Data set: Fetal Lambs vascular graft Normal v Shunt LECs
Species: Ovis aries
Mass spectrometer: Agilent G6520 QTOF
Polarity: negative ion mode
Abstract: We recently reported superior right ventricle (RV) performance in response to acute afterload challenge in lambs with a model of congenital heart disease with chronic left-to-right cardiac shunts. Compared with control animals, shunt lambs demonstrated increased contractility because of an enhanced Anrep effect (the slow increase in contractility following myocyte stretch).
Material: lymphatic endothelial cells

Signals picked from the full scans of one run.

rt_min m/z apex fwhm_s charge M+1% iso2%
2.88 375.128 3.0e3 18 - - -
3.01 207.070 6.5e3 17 - - -
3.04 143.109 2.4e3 14 - - -
3.06 255.231 8.2e3 18 1 22 -
3.08 207.066 6.4e3 12 1 19 -
3.14 154.946 5.7e3 64 - - -
3.24 247.044 2.6e3 15 - - -
3.29 283.262 5.3e3 17 - - -
3.31 207.068 7.4e3 22 - - -
3.31 283.259 5.3e3 15 - - -
3.33 171.137 2.8e3 36 - - -
3.34 421.218 1.8e4 12 1 27 7
3.44 255.230 9.3e3 13 1 18 -
3.48 293.176 3.7e3 12 1 31 -
3.54 427.119 4.5e3 51 - - -
3.58 250.142 6.5e3 12 - - -
3.59 245.040 8.8e3 38 1 9 -
3.59 119.033 2.7e3 103 - - -
3.63 253.080 9.0e3 12 - - -
3.64 253.077 8.5e3 12 - - -
3.66 255.228 8.6e3 8 1 18 -
3.66 265.143 5.5e3 7 1 21 -
3.68 245.038 8.3e3 5 1 11 -
3.69 325.178 4.9e3 13 1 26 -
3.69 209.065 2.4e3 50 - - -
3.76 245.040 8.5e3 32 - - -
3.78 311.165 3.8e3 10 - - -
3.78 339.319 2.6e3 8 - - -
3.79 134.047 2.4e3 32 - - -
3.81 207.067 6.7e3 44 - - -
3.83 248.968 3.2e4 51 1 3 -
3.86 311.292 7.7e3 7 - - -
3.91 311.288 9.3e3 13 1 21 -
3.91 171.138 2.6e3 19 - - -
3.98 247.039 2.5e3 8 - - -
3.99 175.043 1.2e4 7 - - -
4.08 297.272 2.4e3 24 - - -
4.09 171.134 2.9e3 7 - - -
4.13 283.260 4.4e5 24 1 20 2
4.13 241.070 4.1e4 27 1 16 2
4.13 379.244 5.1e3 22 1 27 12
4.18 171.100 2.4e3 14 - - -
4.23 281.242 2.4e3 17 - - -
4.24 245.042 6.9e3 24 - - -
4.33 269.246 1.0e4 25 - - -
4.33 251.092 7.1e3 19 1 15 -
4.33 247.041 3.2e3 28 - - -
4.33 171.102 2.5e3 18 - - -
4.36 351.219 3.1e3 25 - - -
4.38 256.235 4.7e4 29 1 11 -
4.43 255.232 2.8e5 24 - - -
4.48 207.069 6.9e3 29 1 17 -
4.49 154.947 4.9e3 34 - - -
4.49 171.137 2.9e3 28 - - -
4.61 241.219 7.8e3 8 - - -
4.68 248.972 2.5e4 10 - - -
4.71 175.042 1.4e4 106 - - -
4.74 175.048 1.3e4 9 1 15 -
4.74 143.112 2.5e3 9 - - -
4.76 154.952 4.6e3 9 - - -
4.76 228.211 4.1e3 9 - - -
4.79 207.075 7.1e3 9 1 18 -
4.81 157.129 6.9e3 6 1 14 -
4.81 172.963 6.6e3 9 - - -
4.83 313.225 2.3e4 9 - - -
4.94 207.077 7.0e3 11 - - -
4.96 157.129 7.2e3 11 - - -
4.96 302.231 2.8e3 11 - - -
4.99 175.050 1.4e4 11 1 14 -
5.01 301.228 1.2e4 11 - - -
5.08 172.965 7.6e3 14 - - -
5.08 199.178 6.3e3 11 - - -
5.29 175.052 1.3e4 7 - - -
5.29 157.131 6.4e3 7 - - -
5.33 255.244 8.6e3 7 - - -
5.33 199.179 6.8e3 7 - - -
5.44 172.968 6.3e3 9 - - -
5.73 171.142 3.7e3 7 - - -
5.74 143.113 2.4e3 11 - - -
5.94 172.966 6.7e3 11 - - -
5.96 248.980 2.7e4 10 - - -
5.96 154.955 5.2e3 11 - - -
5.98 157.130 8.4e3 10 1 13 -
6.03 283.275 4.3e3 8 - - -
6.03 171.147 4.0e3 11 - - -
6.19 171.148 3.4e3 13 - - -
6.28 157.133 9.9e3 10 1 13 -
6.34 175.053 1.4e4 13 1 11 -
6.34 172.967 6.9e3 13 - - -
6.34 207.081 6.6e3 10 - - -
6.34 154.957 4.9e3 10 - - -
6.34 283.279 3.9e3 10 - - -
6.56 143.126 3.1e3 7 - - -
6.69 171.146 3.8e3 16 - - -
6.86 157.131 9.1e3 11 - - -
6.86 207.076 7.4e3 7 - - -
6.88 154.955 5.4e3 6 - - -
7.01 143.126 3.3e3 5 - - -
7.51 154.955 6.5e3 26 - - -
7.54 171.145 3.1e3 10 - - -
7.59 248.983 2.5e4 29 - - -
7.61 129.099 4.0e3 19 - - -
7.76 175.052 1.5e4 30 1 15 -
7.76 171.147 2.7e3 9 - - -
7.78 207.079 7.7e3 29 - - -
7.81 172.966 6.8e3 9 - - -
7.81 115.082 6.0e3 13 - - -
8.08 175.052 1.5e4 30 - - -
8.14 171.148 3.3e3 20 - - -
8.18 157.132 6.6e3 20 - - -
8.18 143.115 2.5e3 67 - - -
8.28 121.036 8.1e3 14 1 11 -
8.28 255.245 7.4e3 16 - - -
8.38 283.277 4.3e3 33 - - -
8.74 175.049 1.2e4 8 - - -
8.74 154.953 4.8e3 8 - - -
8.78 207.077 5.8e3 8 - - -
8.79 172.964 5.9e3 8 - - -
8.79 283.273 4.2e3 8 - - -
8.81 207.080 6.2e3 24 - - -
8.86 154.956 4.3e3 24 - - -
8.88 248.984 2.3e4 24 - - -
8.88 255.247 7.5e3 15 - - -
8.88 157.132 6.9e3 24 - - -
8.88 171.148 2.5e3 24 - - -
8.91 175.052 1.2e4 24 - - -
8.96 172.968 6.2e3 24 - - -
8.96 283.277 4.1e3 20 - - -
9.26 175.036 8.8e3 8 - - -
9.41 154.954 3.8e3 8 - - -
9.48 255.246 6.7e3 7 1 21 -
9.53 171.148 2.6e3 6 - - -
9.66 157.130 6.1e3 21 - - -
9.79 283.274 3.3e3 17 - - -
9.83 248.982 2.2e4 21 - - -
9.83 207.078 5.0e3 17 - - -
9.83 171.147 2.4e3 12 - - -
9.98 172.966 6.6e3 22 - - -
10.06 157.117 5.5e3 11 - - -
10.08 143.102 2.5e3 11 - - -
10.53 248.977 1.8e4 14 - - -
10.56 283.272 2.9e3 17 - - -
10.59 255.241 5.8e3 17 - - -
10.61 154.952 4.8e3 22 1 15 -
10.71 207.075 3.9e3 19 - - -
10.73 172.963 6.2e3 19 - - -
10.73 157.128 6.1e3 19 - - -
10.78 172.954 5.8e3 7 - - -
10.78 154.942 4.0e3 103 - - -
10.93 248.962 1.7e4 83 - - -
10.93 157.118 6.0e3 83 - - -
10.93 255.223 5.5e3 83 - - -
10.96 175.037 7.5e3 82 - - -
11.01 59.018 3.1e3 8 - - -
11.06 172.953 5.7e3 78 - - -
11.21 283.253 2.8e3 16 - - -
11.31 228.923 7.9e3 72 - - -
11.36 334.882 5.8e3 58 - - -
11.42 400.849 5.3e3 53 - - -
11.44 188.933 2.4e4 77 - - -
11.44 283.254 2.9e3 11 - - -
11.47 59.014 5.6e3 69 - - -
11.57 141.013 1.4e4 73 1 6 -
11.59 162.959 2.9e3 51 - - -
11.61 126.998 3.8e3 59 - - -
11.61 176.978 3.6e3 49 - - -
11.71 116.960 4.1e3 104 - - -
11.87 283.253 2.6e3 40 - - -
11.97 122.964 9.4e3 97 - - -
12.01 176.977 2.6e3 22 - - -
12.31 141.011 6.7e3 11 - - -
12.41 188.933 1.2e4 6 - - -
12.41 228.924 3.5e3 6 - - -
12.41 207.063 3.0e3 6 - - -
12.44 294.893 3.3e3 6 - - -
12.52 122.974 7.0e3 16 - - -
12.52 141.025 5.6e3 16 - - -
12.54 228.940 2.9e3 22 - - -
12.59 157.132 5.1e3 14 - - -
12.62 116.969 2.9e3 25 - - -
12.66 207.079 3.0e3 13 - - -
12.71 59.019 2.6e3 30 - - -
12.74 175.052 7.4e3 15 1 12 -
12.94 141.013 3.6e3 8 - - -
13.02 172.954 6.8e3 7 - - -
13.12 188.948 5.2e3 6 - - -
13.19 188.934 4.3e3 21 - - -
13.19 207.064 3.0e3 11 - - -
13.26 172.954 7.1e3 11 - - -
13.26 157.120 5.0e3 23 - - -
13.44 248.962 8.5e3 11 - - -
13.44 207.062 2.8e3 11 - - -
13.51 175.039 8.0e3 23 - - -
13.66 542.083 8.0e3 6 - - -
13.66 578.035 4.9e3 6 1 15 -
13.67 255.246 4.8e3 6 - - -
13.71 207.081 2.7e3 6 - - -
13.72 248.985 7.9e3 6 - - -
13.72 157.133 6.0e3 6 - - -
14.01 175.053 8.3e3 25 - - -
